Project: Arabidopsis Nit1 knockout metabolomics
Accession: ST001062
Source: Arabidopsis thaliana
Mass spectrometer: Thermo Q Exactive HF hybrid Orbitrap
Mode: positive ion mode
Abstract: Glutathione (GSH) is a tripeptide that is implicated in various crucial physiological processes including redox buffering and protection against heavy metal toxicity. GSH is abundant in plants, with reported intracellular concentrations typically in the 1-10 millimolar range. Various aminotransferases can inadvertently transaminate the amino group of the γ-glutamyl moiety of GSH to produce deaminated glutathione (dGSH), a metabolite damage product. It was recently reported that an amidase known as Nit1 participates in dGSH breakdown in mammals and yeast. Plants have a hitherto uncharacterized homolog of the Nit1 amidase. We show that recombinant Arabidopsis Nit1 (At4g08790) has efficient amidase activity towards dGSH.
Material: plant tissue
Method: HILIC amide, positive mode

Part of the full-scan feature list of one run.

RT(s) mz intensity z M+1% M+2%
331 310.132 1.4e6 - - -
332 74.071 2.4e6 - - -
332 87.074 2.9e6 - - -
332 544.276 2.2e6 - - -
332 90.534 2.2e6 - - -
332 245.150 1.7e6 - - -
332 90.536 1.4e6 - - -
332 307.123 1.3e6 - - -
332 84.081 1.0e6 - - -
332 238.093 9.7e5 - - -
333 534.416 1.1e6 - - -
333 127.123 3.5e6 - - -
333 87.849 3.2e6 - - -
333 87.075 2.6e6 - - -
334 322.169 4.6e6 1 22 -
334 88.303 3.1e6 - - -
334 235.100 1.0e6 - - -
334 233.132 1.1e6 - - -
335 87.848 3.3e6 - - -
335 301.158 3.2e6 1 12 -
335 88.304 3.0e6 - - -
335 275.197 1.2e6 - - -
335 429.159 1.4e6 - - -
335 283.238 1.3e6 - - -
335 461.145 2.1e6 - - -
335 319.114 1.3e6 - - -
336 129.102 3.0e6 - - -
336 131.095 1.4e6 - - -
336 298.062 1.2e6 - - -
336 538.132 1.1e6 - - -
336 69.290 9.8e5 - - -
336 185.165 1.6e6 - - -
337 141.001 1.9e6 - - -
337 374.077 3.8e6 1 11 13
337 212.023 3.0e6 - - -
337 102.128 2.9e6 - - -
337 320.134 2.6e6 1 16 -
337 229.107 1.8e6 - - -
337 145.050 1.6e6 - - -
337 396.058 1.1e6 - - -
